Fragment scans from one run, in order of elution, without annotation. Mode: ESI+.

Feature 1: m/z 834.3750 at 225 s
BEGIN PEAKS
124.077 ... 4%
133.972 ... 3%
168.099 ... 3%
173.089 ... 2%
173.129 ... 2%
180.102 ... 100%
181.104 ... 8%
183.119 ... 3%
191.111 ... 3%
198.142 ... 2%
199.090 ... 3%
277.124 ... 2%
281.144 ... 2%
303.167 ... 6%
305.186 ... 19%
306.156 ... 2%
306.192 ... 7%
322.179 ... 3%
401.138 ... 4%
407.199 ... 3%
426.141 ... 2%
463.162 ... 3%
479.049 ... 2%
530.195 ... 28%
531.196 ... 7%
532.196 ... 2%
533.277 ... 2%
541.211 ... 3%
586.725 ... 3%
596.133 ... 2%
598.555 ... 2%
633.809 ... 4%
769.775 ... 3%
819.384 ... 2%
832.441 ... 3%
834.384 ... 16%
END PEAKS

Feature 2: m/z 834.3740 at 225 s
BEGIN PEAKS
121.089 ... 2%
126.093 ... 3%
138.099 ... 1%
161.853 ... 1%
162.093 ... 1%
168.105 ... 2%
180.102 ... 100%
181.106 ... 8%
183.115 ... 1%
235.026 ... 1%
304.927 ... 2%
305.187 ... 13%
306.190 ... 5%
307.193 ... 1%
473.536 ... 1%
484.194 ... 1%
530.196 ... 19%
531.191 ... 5%
532.200 ... 3%
533.205 ... 1%
622.797 ... 1%
623.037 ... 1%
643.858 ... 1%
713.396 ... 1%
834.373 ... 13%
END PEAKS

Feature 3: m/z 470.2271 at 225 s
BEGIN PEAKS
89.061 ... 7%
116.070 ... 4%
118.052 ... 4%
132.079 ... 6%
168.110 ... 4%
177.108 ... 6%
180.101 ... 15%
188.104 ... 4%
199.123 ... 8%
210.120 ... 5%
213.106 ... 5%
215.127 ... 37%
216.140 ... 5%
221.139 ... 4%
225.114 ... 6%
226.063 ... 4%
236.092 ... 6%
239.119 ... 6%
264.099 ... 4%
284.125 ... 7%
284.186 ... 4%
285.122 ... 7%
303.197 ... 4%
309.107 ... 5%
317.148 ... 10%
325.095 ... 4%
335.007 ... 6%
345.143 ... 100%
346.147 ... 34%
352.950 ... 4%
418.414 ... 4%
435.261 ... 9%
453.199 ... 8%
453.268 ... 6%
468.306 ... 13%
470.229 ... 35%
END PEAKS

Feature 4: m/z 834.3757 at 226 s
BEGIN PEAKS
120.082 ... 1%
126.088 ... 2%
131.054 ... 1%
166.090 ... 1%
168.097 ... 1%
180.101 ... 100%
181.105 ... 10%
182.102 ... 1%
305.185 ... 16%
306.188 ... 3%
387.098 ... 1%
405.106 ... 2%
433.126 ... 1%
530.193 ... 16%
531.198 ... 7%
532.204 ... 4%
832.447 ... 1%
834.374 ... 8%
END PEAKS

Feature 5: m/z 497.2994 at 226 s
BEGIN PEAKS
89.061 ... 21%
90.063 ... 6%
117.089 ... 5%
124.079 ... 9%
131.070 ... 6%
133.084 ... 28%
150.134 ... 5%
165.074 ... 6%
166.091 ... 13%
175.085 ... 5%
177.109 ... 19%
189.111 ... 5%
197.122 ... 12%
199.127 ... 8%
215.129 ... 100%
216.137 ... 10%
221.135 ... 11%
222.142 ... 5%
244.147 ... 6%
259.145 ... 5%
375.706 ... 5%
380.321 ... 8%
394.245 ... 5%
395.931 ... 6%
396.339 ... 7%
398.356 ... 5%
404.685 ... 6%
414.338 ... 26%
415.343 ... 7%
416.351 ... 19%
417.358 ... 9%
437.985 ... 5%
479.286 ... 24%
487.266 ... 6%
494.294 ... 36%
495.293 ... 17%
END PEAKS

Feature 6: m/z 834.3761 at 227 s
BEGIN PEAKS
83.084 ... 1%
115.076 ... 2%
129.073 ... 2%
138.089 ... 2%
162.097 ... 3%
168.100 ... 3%
180.102 ... 100%
181.105 ... 6%
221.134 ... 1%
224.130 ... 2%
238.015 ... 1%
305.186 ... 27%
306.154 ... 2%
306.189 ... 3%
307.197 ... 2%
371.251 ... 2%
413.183 ... 1%
466.564 ... 1%
485.704 ... 2%
527.217 ... 1%
528.183 ... 1%
530.095 ... 2%
530.195 ... 27%
531.150 ... 2%
531.201 ... 6%
532.184 ... 3%
533.180 ... 1%
614.395 ... 2%
617.328 ... 2%
622.044 ... 3%
657.194 ... 1%
721.435 ... 1%
779.314 ... 1%
800.356 ... 1%
818.418 ... 1%
834.368 ... 16%
END PEAKS

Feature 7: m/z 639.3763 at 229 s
BEGIN PEAKS
103.072 ... 6%
144.078 ... 7%
163.094 ... 7%
164.075 ... 9%
177.106 ... 9%
180.101 ... 11%
205.762 ... 6%
221.181 ... 6%
269.130 ... 6%
270.140 ... 9%
285.118 ... 6%
285.164 ... 7%
302.150 ... 7%
303.176 ... 7%
329.151 ... 17%
343.165 ... 21%
344.172 ... 58%
345.173 ... 6%
348.161 ... 7%
419.231 ... 6%
466.232 ... 17%
467.234 ... 6%
468.250 ... 80%
469.259 ... 21%
470.259 ... 7%
476.977 ... 6%
519.242 ... 6%
563.151 ... 6%
591.316 ... 12%
593.329 ... 100%
594.339 ... 35%
602.010 ... 7%
622.713 ... 7%
637.242 ... 10%
637.326 ... 14%
639.379 ... 79%
END PEAKS

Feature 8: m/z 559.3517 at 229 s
BEGIN PEAKS
89.061 ... 9%
97.102 ... 2%
111.045 ... 3%
143.105 ... 2%
144.075 ... 2%
171.101 ... 2%
171.115 ... 2%
177.112 ... 3%
197.116 ... 7%
215.127 ... 100%
216.130 ... 15%
217.133 ... 4%
222.146 ... 2%
241.141 ... 2%
246.998 ... 2%
259.156 ... 11%
265.166 ... 2%
303.180 ... 12%
304.004 ... 2%
304.186 ... 4%
347.211 ... 5%
354.651 ... 2%
375.199 ... 2%
391.227 ... 3%
435.255 ... 4%
446.179 ... 2%
479.290 ... 2%
480.291 ... 2%
523.202 ... 2%
523.311 ... 18%
524.032 ... 2%
524.312 ... 5%
525.313 ... 2%
541.323 ... 22%
542.330 ... 5%
559.351 ... 22%
END PEAKS

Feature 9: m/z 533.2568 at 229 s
BEGIN PEAKS
80.054 ... 6%
89.062 ... 20%
127.034 ... 6%
132.079 ... 6%
134.079 ... 7%
137.064 ... 13%
146.065 ... 6%
164.109 ... 6%
166.094 ... 17%
177.110 ... 12%
180.102 ... 10%
181.102 ... 7%
199.121 ... 18%
200.131 ... 8%
204.101 ... 7%
210.105 ... 7%
211.123 ... 6%
238.089 ... 7%
254.140 ... 6%
276.155 ... 7%
294.853 ... 7%
351.172 ... 7%
363.169 ... 9%
366.211 ... 7%
398.214 ... 7%
407.156 ... 7%
411.119 ... 7%
447.237 ... 6%
459.324 ... 10%
471.243 ... 6%
475.253 ... 9%
477.331 ... 7%
508.592 ... 7%
525.961 ... 6%
530.309 ... 16%
533.254 ... 100%
END PEAKS

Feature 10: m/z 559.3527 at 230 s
BEGIN PEAKS
89.060 ... 12%
115.075 ... 3%
125.096 ... 4%
133.086 ... 4%
134.088 ... 2%
144.077 ... 4%
171.101 ... 5%
177.113 ... 3%
180.103 ... 3%
197.119 ... 8%
201.059 ... 2%
215.128 ... 100%
216.129 ... 17%
217.141 ... 3%
239.140 ... 2%
241.143 ... 6%
259.152 ... 17%
260.159 ... 5%
268.864 ... 2%
283.183 ... 2%
303.178 ... 11%
304.186 ... 6%
347.209 ... 6%
371.225 ... 2%
377.199 ... 2%
377.242 ... 4%
387.084 ... 2%
391.236 ... 6%
405.174 ... 2%
523.314 ... 22%
524.318 ... 7%
541.324 ... 20%
542.327 ... 8%
543.323 ... 2%
557.643 ... 2%
559.357 ... 13%
END PEAKS

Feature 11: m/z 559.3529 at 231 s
BEGIN PEAKS
89.059 ... 7%
125.096 ... 4%
133.087 ... 10%
135.034 ... 3%
146.091 ... 3%
153.089 ... 3%
155.096 ... 3%
173.151 ... 3%
177.111 ... 14%
197.112 ... 5%
213.790 ... 3%
215.127 ... 100%
216.131 ... 14%
217.127 ... 3%
221.140 ... 5%
259.111 ... 3%
259.152 ... 11%
285.170 ... 5%
303.181 ... 8%
347.205 ... 9%
357.183 ... 3%
371.234 ... 5%
387.057 ... 4%
431.238 ... 3%
435.180 ... 3%
440.185 ... 3%
452.104 ... 3%
516.131 ... 3%
523.194 ... 5%
523.308 ... 13%
524.322 ... 5%
541.268 ... 3%
541.322 ... 29%
557.369 ... 5%
557.631 ... 4%
559.346 ... 26%
END PEAKS

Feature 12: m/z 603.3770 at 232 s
BEGIN PEAKS
89.060 ... 6%
97.100 ... 2%
133.085 ... 5%
134.095 ... 2%
177.109 ... 3%
180.103 ... 3%
197.117 ... 4%
198.119 ... 2%
215.096 ... 4%
215.127 ... 100%
216.131 ... 15%
217.138 ... 3%
221.140 ... 2%
241.143 ... 3%
259.154 ... 13%
260.152 ... 2%
299.138 ... 2%
303.180 ... 16%
304.186 ... 5%
317.152 ... 3%
329.198 ... 3%
330.199 ... 2%
347.206 ... 5%
348.213 ... 4%
382.371 ... 2%
479.288 ... 3%
539.186 ... 2%
559.914 ... 2%
567.334 ... 16%
568.336 ... 8%
585.347 ... 15%
586.349 ... 5%
587.343 ... 3%
600.308 ... 2%
601.341 ... 2%
603.379 ... 19%
END PEAKS

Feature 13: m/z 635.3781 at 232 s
BEGIN PEAKS
89.060 ... 1%
94.066 ... 1%
133.088 ... 2%
148.078 ... 1%
160.096 ... 2%
180.104 ... 2%
197.102 ... 2%
209.017 ... 1%
223.133 ... 1%
234.156 ... 1%
284.159 ... 1%
285.156 ... 1%
301.160 ... 1%
307.199 ... 1%
316.035 ... 1%
329.183 ... 100%
330.186 ... 13%
331.194 ... 1%
343.164 ... 3%
344.130 ... 2%
344.171 ... 5%
345.175 ... 2%
346.192 ... 1%
419.231 ... 1%
450.253 ... 1%
451.209 ... 1%
468.250 ... 14%
483.770 ... 1%
484.653 ... 1%
588.750 ... 1%
593.337 ... 8%
626.894 ... 2%
629.320 ... 1%
633.305 ... 2%
633.324 ... 2%
635.384 ... 2%
END PEAKS

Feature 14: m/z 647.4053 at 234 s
BEGIN PEAKS
83.048 ... 2%
87.045 ... 2%
89.059 ... 9%
117.089 ... 2%
131.074 ... 2%
133.084 ... 9%
153.019 ... 2%
171.100 ... 3%
177.119 ... 2%
180.106 ... 2%
183.136 ... 2%
197.113 ... 4%
215.127 ... 100%
216.130 ... 11%
221.134 ... 3%
241.145 ... 4%
259.152 ... 20%
260.172 ... 4%
278.107 ... 2%
303.179 ... 12%
347.209 ... 4%
370.803 ... 2%
391.232 ... 2%
463.254 ... 2%
481.045 ... 2%
503.716 ... 2%
522.136 ... 2%
611.366 ... 8%
612.360 ... 4%
613.380 ... 2%
629.234 ... 2%
629.308 ... 2%
629.372 ... 12%
630.363 ... 4%
631.377 ... 2%
647.409 ... 16%
END PEAKS

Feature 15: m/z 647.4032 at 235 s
BEGIN PEAKS
77.920 ... 2%
89.060 ... 13%
97.100 ... 2%
125.094 ... 4%
133.065 ... 2%
133.085 ... 9%
177.105 ... 2%
180.102 ... 3%
197.116 ... 6%
215.094 ... 3%
215.127 ... 100%
216.130 ... 8%
241.144 ... 3%
242.140 ... 2%
259.154 ... 17%
260.147 ... 3%
303.176 ... 17%
304.185 ... 4%
347.205 ... 4%
349.195 ... 2%
363.121 ... 3%
391.231 ... 2%
435.256 ... 2%
459.139 ... 2%
463.249 ... 4%
479.302 ... 2%
597.325 ... 2%
611.318 ... 3%
611.364 ... 10%
613.436 ... 2%
629.375 ... 14%
630.390 ... 2%
631.375 ... 3%
644.013 ... 3%
644.344 ... 4%
647.408 ... 31%
END PEAKS

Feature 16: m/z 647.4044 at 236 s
BEGIN PEAKS
87.043 ... 3%
89.059 ... 6%
126.091 ... 3%
133.085 ... 9%
144.115 ... 2%
146.045 ... 3%
166.082 ... 2%
177.109 ... 2%
179.132 ... 2%
180.102 ... 3%
181.111 ... 2%
197.120 ... 5%
215.128 ... 100%
216.130 ... 10%
217.130 ... 2%
226.994 ... 2%
259.155 ... 14%
260.157 ... 4%
263.119 ... 2%
281.136 ... 2%
303.177 ... 9%
343.184 ... 3%
347.206 ... 4%
348.214 ... 2%
377.222 ... 2%
391.165 ... 2%
391.222 ... 4%
463.255 ... 2%
567.337 ... 2%
611.361 ... 5%
612.367 ... 5%
629.369 ... 10%
630.361 ... 6%
639.030 ... 2%
645.347 ... 3%
647.403 ... 26%
END PEAKS

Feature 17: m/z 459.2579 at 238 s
BEGIN PEAKS
84.081 ... 5%
89.058 ... 9%
125.095 ... 6%
126.099 ... 8%
127.038 ... 6%
133.083 ... 5%
134.121 ... 5%
157.082 ... 5%
168.101 ... 14%
169.107 ... 6%
177.106 ... 5%
180.075 ... 9%
188.103 ... 8%
217.040 ... 7%
219.205 ... 5%
221.136 ... 5%
227.117 ... 5%
258.895 ... 5%
267.091 ... 6%
287.073 ... 4%
305.188 ... 6%
365.139 ... 5%
369.228 ... 5%
374.961 ... 5%
378.146 ... 4%
386.235 ... 5%
391.033 ... 5%
398.353 ... 7%
404.194 ... 5%
410.086 ... 5%
427.064 ... 6%
427.230 ... 5%
439.150 ... 7%
445.307 ... 5%
455.261 ... 6%
459.257 ... 100%
END PEAKS

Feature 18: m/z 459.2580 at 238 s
BEGIN PEAKS
89.059 ... 5%
95.081 ... 5%
109.102 ... 5%
114.054 ... 4%
136.120 ... 5%
176.153 ... 4%
177.114 ... 5%
187.126 ... 4%
204.061 ... 6%
206.042 ... 5%
206.109 ... 6%
209.129 ... 7%
211.131 ... 4%
221.040 ... 5%
235.130 ... 4%
243.052 ... 5%
266.141 ... 5%
283.124 ... 4%
293.180 ... 4%
322.852 ... 4%
350.947 ... 5%
367.146 ... 4%
367.208 ... 5%
381.186 ... 5%
395.130 ... 4%
400.698 ... 4%
412.492 ... 4%
415.215 ... 7%
418.492 ... 5%
421.194 ... 5%
423.107 ... 6%
438.170 ... 6%
444.319 ... 4%
457.220 ... 5%
457.258 ... 4%
459.255 ... 100%
END PEAKS

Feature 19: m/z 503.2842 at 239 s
BEGIN PEAKS
80.057 ... 7%
81.070 ... 7%
86.097 ... 8%
99.986 ... 12%
133.089 ... 12%
134.983 ... 7%
136.078 ... 7%
142.977 ... 7%
143.063 ... 8%
146.014 ... 7%
155.099 ... 13%
175.092 ... 8%
177.111 ... 8%
201.170 ... 9%
204.910 ... 9%
210.076 ... 10%
226.160 ... 6%
239.091 ... 8%
251.083 ... 6%
283.040 ... 8%
287.016 ... 6%
303.680 ... 10%
313.181 ... 9%
321.123 ... 7%
345.145 ... 14%
346.153 ... 7%
363.122 ... 7%
380.140 ... 9%
470.282 ... 6%
478.002 ... 7%
483.796 ... 7%
488.335 ... 7%
494.266 ... 14%
501.041 ... 7%
501.265 ... 11%
503.283 ... 100%
END PEAKS

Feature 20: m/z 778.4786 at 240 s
BEGIN PEAKS
89.062 ... 9%
129.071 ... 6%
133.070 ... 8%
133.086 ... 16%
139.038 ... 5%
149.098 ... 5%
185.826 ... 6%
198.133 ... 6%
199.110 ... 6%
212.130 ... 9%
215.127 ... 100%
216.111 ... 5%
216.133 ... 15%
257.021 ... 7%
259.151 ... 10%
273.085 ... 7%
303.181 ... 31%
312.101 ... 6%
331.157 ... 6%
334.081 ... 6%
347.201 ... 6%
348.223 ... 6%
360.980 ... 6%
377.133 ... 6%
416.221 ... 6%
503.213 ... 7%
511.787 ... 6%
518.161 ... 7%
520.666 ... 7%
575.590 ... 6%
602.872 ... 6%
696.052 ... 6%
761.434 ... 7%
775.299 ... 6%
776.433 ... 11%
778.484 ... 92%
END PEAKS

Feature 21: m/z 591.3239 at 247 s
BEGIN PEAKS
115.076 ... 2%
133.086 ... 2%
152.077 ... 3%
155.113 ... 2%
166.089 ... 5%
225.145 ... 3%
239.143 ... 2%
271.144 ... 3%
272.154 ... 4%
283.151 ... 2%
299.140 ... 35%
300.145 ... 4%
305.182 ... 3%
332.175 ... 3%
333.181 ... 4%
344.175 ... 5%
345.184 ... 2%
348.212 ... 3%
390.177 ... 2%
391.181 ... 2%
406.216 ... 6%
407.219 ... 3%
420.229 ... 3%
461.539 ... 2%
464.219 ... 8%
465.226 ... 3%
466.236 ... 55%
467.235 ... 16%
468.223 ... 3%
469.259 ... 2%
470.268 ... 9%
504.253 ... 3%
545.182 ... 2%
588.397 ... 2%
589.300 ... 9%
591.329 ... 100%
END PEAKS

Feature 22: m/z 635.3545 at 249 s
BEGIN PEAKS
138.093 ... 3%
148.076 ... 9%
163.073 ... 3%
164.068 ... 4%
180.102 ... 52%
181.107 ... 5%
182.118 ... 3%
199.136 ... 5%
202.081 ... 12%
209.127 ... 3%
233.120 ... 4%
276.151 ... 4%
305.168 ... 4%
315.055 ... 3%
316.104 ... 3%
318.152 ... 3%
331.162 ... 10%
332.165 ... 4%
344.128 ... 3%
344.185 ... 6%
345.184 ... 3%
347.162 ... 38%
351.192 ... 3%
401.138 ... 5%
408.221 ... 3%
420.907 ... 3%
468.246 ... 5%
470.271 ... 7%
480.996 ... 3%
514.736 ... 3%
536.666 ... 3%
587.687 ... 3%
620.208 ... 4%
632.384 ... 3%
633.293 ... 5%
635.357 ... 100%
END PEAKS

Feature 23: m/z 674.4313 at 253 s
BEGIN PEAKS
89.058 ... 8%
133.081 ... 11%
134.090 ... 6%
177.125 ... 8%
199.133 ... 100%
200.138 ... 22%
210.127 ... 10%
213.896 ... 6%
218.050 ... 6%
257.128 ... 6%
303.171 ... 8%
321.153 ... 6%
331.130 ... 8%
346.181 ... 6%
382.141 ... 10%
394.115 ... 7%
395.247 ... 6%
417.223 ... 7%
418.140 ... 7%
420.281 ... 8%
429.058 ... 7%
431.179 ... 7%
457.277 ... 8%
502.711 ... 6%
507.274 ... 7%
541.472 ... 7%
566.219 ... 6%
627.340 ... 6%
639.388 ... 8%
639.417 ... 11%
654.019 ... 6%
657.365 ... 7%
670.038 ... 7%
672.373 ... 9%
672.842 ... 8%
674.423 ... 65%
END PEAKS

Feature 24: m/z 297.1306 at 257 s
BEGIN PEAKS
95.089 ... 5%
113.099 ... 4%
120.082 ... 4%
135.036 ... 7%
141.045 ... 5%
144.084 ... 4%
155.140 ... 6%
167.077 ... 5%
192.028 ... 6%
215.105 ... 6%
216.045 ... 4%
235.131 ... 4%
237.108 ... 26%
237.151 ... 5%
245.155 ... 6%
246.105 ... 5%
264.097 ... 11%
277.212 ... 5%
279.200 ... 6%
295.149 ... 4%
297.130 ... 100%
END PEAKS

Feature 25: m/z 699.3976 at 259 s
BEGIN PEAKS
166.088 ... 8%
180.105 ... 4%
192.106 ... 12%
204.106 ... 5%
209.070 ... 4%
219.054 ... 4%
220.097 ... 5%
222.119 ... 5%
223.141 ... 4%
224.855 ... 4%
233.092 ... 4%
259.189 ... 4%
264.124 ... 23%
265.123 ... 6%
280.119 ... 23%
282.131 ... 33%
311.226 ... 5%
339.177 ... 4%
346.946 ... 5%
347.196 ... 8%
368.135 ... 4%
379.199 ... 5%
387.234 ... 4%
389.205 ... 7%
407.075 ... 4%
407.218 ... 100%
408.220 ... 34%
409.248 ... 5%
470.244 ... 7%
549.572 ... 4%
578.977 ... 5%
594.348 ... 4%
634.357 ... 4%
637.617 ... 4%
653.333 ... 4%
699.391 ... 6%
END PEAKS

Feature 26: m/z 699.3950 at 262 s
BEGIN PEAKS
123.080 ... 4%
166.089 ... 4%
175.099 ... 4%
187.105 ... 9%
191.093 ... 4%
192.102 ... 15%
210.113 ... 4%
220.098 ... 7%
254.138 ... 4%
263.108 ... 4%
264.125 ... 17%
275.084 ... 6%
280.119 ... 10%
282.133 ... 19%
289.217 ... 4%
303.175 ... 9%
335.196 ... 4%
340.213 ... 4%
347.201 ... 13%
348.198 ... 7%
355.017 ... 4%
358.157 ... 4%
359.107 ... 4%
379.220 ... 8%
380.226 ... 7%
389.209 ... 4%
404.278 ... 5%
407.215 ... 100%
408.220 ... 25%
442.732 ... 4%
465.763 ... 4%
514.181 ... 4%
596.355 ... 7%
655.744 ... 4%
671.720 ... 5%
681.389 ... 4%
END PEAKS

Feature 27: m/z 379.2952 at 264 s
BEGIN PEAKS
99.079 ... 6%
105.042 ... 5%
109.097 ... 7%
119.086 ... 10%
120.087 ... 5%
134.105 ... 5%
135.118 ... 5%
137.133 ... 5%
139.073 ... 5%
145.095 ... 5%
159.079 ... 5%
161.096 ... 11%
163.030 ... 5%
163.074 ... 9%
169.961 ... 5%
175.110 ... 5%
185.095 ... 6%
187.112 ... 7%
190.131 ... 5%
191.107 ... 6%
218.054 ... 6%
237.163 ... 8%
245.190 ... 10%
246.184 ... 7%
267.178 ... 5%
273.190 ... 13%
274.182 ... 5%
289.972 ... 5%
305.094 ... 5%
326.083 ... 5%
344.256 ... 31%
346.259 ... 5%
361.283 ... 51%
362.280 ... 10%
369.010 ... 5%
379.298 ... 100%
END PEAKS

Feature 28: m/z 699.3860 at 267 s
BEGIN PEAKS
120.075 ... 5%
164.102 ... 5%
177.112 ... 5%
192.100 ... 13%
199.145 ... 6%
210.113 ... 7%
210.148 ... 5%
212.153 ... 5%
223.164 ... 6%
234.888 ... 5%
254.141 ... 6%
264.124 ... 10%
282.134 ... 35%
283.083 ... 5%
285.157 ... 5%
335.184 ... 9%
347.188 ... 6%
353.189 ... 5%
361.320 ... 5%
366.233 ... 5%
374.926 ... 5%
379.218 ... 8%
388.159 ... 5%
390.213 ... 8%
393.409 ... 5%
406.207 ... 5%
407.217 ... 100%
408.226 ... 40%
487.236 ... 5%
595.350 ... 12%
603.096 ... 6%
629.313 ... 5%
637.211 ... 5%
665.270 ... 5%
682.384 ... 5%
697.454 ... 6%
END PEAKS

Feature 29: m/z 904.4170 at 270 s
BEGIN PEAKS
136.084 ... 38%
141.065 ... 42%
155.081 ... 42%
181.088 ... 44%
227.141 ... 51%
237.077 ... 40%
253.146 ... 41%
269.134 ... 40%
302.932 ... 44%
304.174 ... 40%
307.177 ... 38%
319.133 ... 41%
341.062 ... 79%
385.099 ... 58%
401.256 ... 37%
410.902 ... 38%
429.118 ... 62%
471.133 ... 45%
473.146 ... 40%
538.127 ... 45%
541.230 ... 41%
549.266 ... 44%
562.230 ... 41%
568.325 ... 38%
583.117 ... 45%
619.361 ... 37%
622.038 ... 41%
644.857 ... 45%
654.753 ... 52%
677.369 ... 45%
682.408 ... 40%
749.868 ... 47%
832.281 ... 60%
843.502 ... 40%
886.505 ... 38%
904.405 ... 100%
END PEAKS

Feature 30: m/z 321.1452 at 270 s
BEGIN PEAKS
83.052 ... 7%
86.096 ... 10%
117.072 ... 7%
139.109 ... 9%
189.022 ... 14%
189.909 ... 5%
194.121 ... 8%
219.076 ... 7%
222.131 ... 10%
235.211 ... 12%
243.084 ... 5%
245.163 ... 7%
247.026 ... 7%
261.139 ... 10%
267.116 ... 7%
281.107 ... 8%
311.206 ... 8%
317.135 ... 6%
321.144 ... 100%
END PEAKS

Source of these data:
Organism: Homo sapiens
Instrument: maXis
Study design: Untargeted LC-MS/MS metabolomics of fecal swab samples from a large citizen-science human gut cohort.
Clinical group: unhealthy (not otherwise specified)
Extract: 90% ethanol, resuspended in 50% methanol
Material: feces
Title: AmericanGut3K dataset
Keywords: Fecal
Accession: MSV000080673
